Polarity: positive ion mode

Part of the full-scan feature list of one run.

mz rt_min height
133.001 0.70 2.6e1
557.862 0.71 5.0e1
416.869 0.71 4.6e1
498.912 0.71 3.8e1
117.950 0.71 3.6e1
556.858 0.71 3.3e1
105.007 0.71 3.1e1
153.041 0.71 3.0e1
110.268 0.71 2.5e1
869.837 0.71 2.3e1
787.814 0.71 2.0e1
842.824 0.71 1.9e1
512.823 0.71 1.6e1
473.834 0.71 1.4e1
597.825 0.71 1.1e1
215.919 0.72 5.6e1
100.027 0.72 4.9e1
116.989 0.72 2.7e1
497.912 0.72 2.6e1
451.905 0.72 2.6e1
586.814 0.72 2.3e1
130.022 0.72 2.2e1
156.016 0.72 1.7e1
899.810 0.72 1.7e1
682.817 0.72 1.6e1
285.900 0.73 3.3e1
222.914 0.73 3.0e1
149.960 0.74 3.1e1
360.839 0.77 5.3e1
746.701 0.77 4.6e1
1040.507 0.79 5.4e1
1622.254 0.79 4.6e1
116.038 0.83 3.3e1
298.999 0.84 5.8e1
569.828 0.85 1.2e1
159.082 0.86 5.7e1
176.108 0.86 4.9e1
285.022 0.86 2.6e1
203.056 0.88 5.9e1
159.052 0.89 2.0e1
439.152 0.90 4.1e1
157.053 0.92 5.3e1
106.051 0.93 2.5e1
1242.330 0.93 2.1e1
1189.419 0.94 4.9e1
115.043 0.94 3.8e1
189.047 0.94 2.6e1
847.306 0.95 5.3e1
677.187 0.95 4.8e1
204.092 0.95 3.8e1
1210.382 0.95 3.7e1
462.189 0.95 3.4e1
514.129 0.95 2.8e1
1228.367 0.95 2.6e1
1227.382 0.96 5.3e1
690.197 0.96 4.9e1
1750.548 0.96 4.8e1
1054.319 0.96 4.6e1
136.066 0.96 4.6e1
1570.487 0.96 3.6e1
1742.069 0.96 2.5e1
1038.858 0.96 2.0e1
696.228 0.96 5.5e1
441.110 0.96 4.9e1
1749.566 0.96 4.5e1
1579.006 0.96 4.4e1
883.754 0.96 3.8e1
867.782 0.96 3.8e1
1579.509 0.96 3.7e1
713.707 0.96 2.8e1
1422.419 0.96 2.8e1
477.176 0.96 2.6e1
305.144 0.96 1.8e1
558.087 0.97 6.0e1
1080.276 0.97 5.0e1
542.144 0.97 4.4e1
540.643 0.97 2.4e1
133.063 0.97 1.4e1
354.108 0.98 3.2e1
708.235 0.98 3.0e1
370.080 0.98 2.0e1
859.135 0.99 4.8e1
776.124 0.99 4.2e1
219.102 0.99 3.9e1
1201.247 0.99 2.8e1
874.092 1.00 2.4e1
1178.263 1.00 1.3e1
837.137 1.01 5.6e1
517.015 1.01 5.0e1
558.100 1.01 4.0e1
805.192 1.01 2.7e1
836.143 1.01 4.9e1
324.022 1.01 2.4e1
368.008 1.01 2.2e1
102.057 1.01 2.1e1
495.023 1.02 4.3e1
463.072 1.02 2.0e1
294.009 1.02 1.8e1
440.025 1.02 1.1e1
265.022 1.03 3.4e1
306.008 1.03 2.3e1
277.979 1.04 3.3e1
261.045 1.05 4.3e1
490.190 1.07 2.3e1
185.010 1.07 3.2e1
141.967 1.08 1.3e1
531.069 1.10 3.0e1
115.042 1.10 2.3e1
393.988 1.11 2.4e1
333.958 1.11 1.4e1
205.956 1.12 2.7e1
275.997 1.12 4.8e1
476.172 1.12 1.4e1
369.012 1.12 1.1e1
143.038 1.13 1.6e1
362.003 1.14 2.6e1
138.058 1.14 1.4e1
101.025 1.14 1.3e1
147.082 1.15 3.2e1
325.044 1.16 4.2e1
130.975 1.16 1.4e1
276.122 1.17 5.9e1
396.038 1.17 4.9e1
247.044 1.20 3.4e1
101.027 1.20 1.5e1
130.051 1.22 3.2e1
348.072 1.22 1.9e1
277.108 1.23 4.6e1
157.019 1.23 2.4e1
128.956 1.23 2.1e1
113.966 1.24 2.2e1
129.020 1.24 1.3e1
136.064 1.25 2.3e1
134.054 1.25 1.3e1
152.063 1.26 4.3e1
275.995 1.27 3.6e1
139.026 1.27 1.2e1
460.203 1.28 4.2e1
152.058 1.28 2.6e1
308.096 1.29 5.2e1
189.045 1.29 2.8e1
145.055 1.29 1.2e1
136.066 1.30 5.1e1
261.058 1.30 3.3e1
101.026 1.30 2.0e1
503.213 1.31 1.5e1
147.080 1.32 1.6e1
124.041 1.33 3.2e1
128.953 1.33 2.7e1
158.967 1.34 3.2e1
148.062 1.34 2.8e1
451.054 1.34 2.6e1
143.039 1.35 3.6e1
263.021 1.37 3.1e1
222.067 1.38 2.3e1
467.991 1.38 1.5e1
231.008 1.38 1.5e1
203.052 1.38 1.4e1
130.971 1.40 2.1e1
432.977 1.41 1.3e1
269.977 1.42 3.3e1
191.021 1.42 2.0e1
562.147 1.42 1.6e1
104.055 1.43 4.8e1
447.972 1.44 1.4e1
151.061 1.45 1.5e1
365.110 1.45 1.2e1
461.983 1.46 4.8e1
308.094 1.46 3.1e1
243.995 1.46 1.4e1
115.040 1.46 1.4e1
245.003 1.47 2.8e1
148.065 1.47 1.9e1
170.024 1.47 1.8e1
445.989 1.47 1.5e1
405.992 1.48 5.0e1
175.031 1.48 4.7e1
228.053 1.48 3.8e1
123.012 1.48 3.2e1
130.055 1.48 3.1e1
643.176 1.48 2.2e1
231.104 1.48 1.7e1
406.153 1.49 5.0e1
322.590 1.49 3.3e1
323.090 1.49 2.8e1
683.927 1.49 2.5e1
451.998 1.49 2.4e1
442.985 1.49 2.2e1
589.066 1.49 2.1e1
568.146 1.49 2.0e1
442.010 1.49 1.2e1
147.034 1.50 5.0e1
391.989 1.50 3.8e1
187.114 1.50 3.0e1
116.074 1.50 1.6e1
201.963 1.51 3.2e1
287.988 1.51 3.0e1
335.951 1.51 2.2e1
291.962 1.51 2.0e1
175.116 1.51 1.3e1
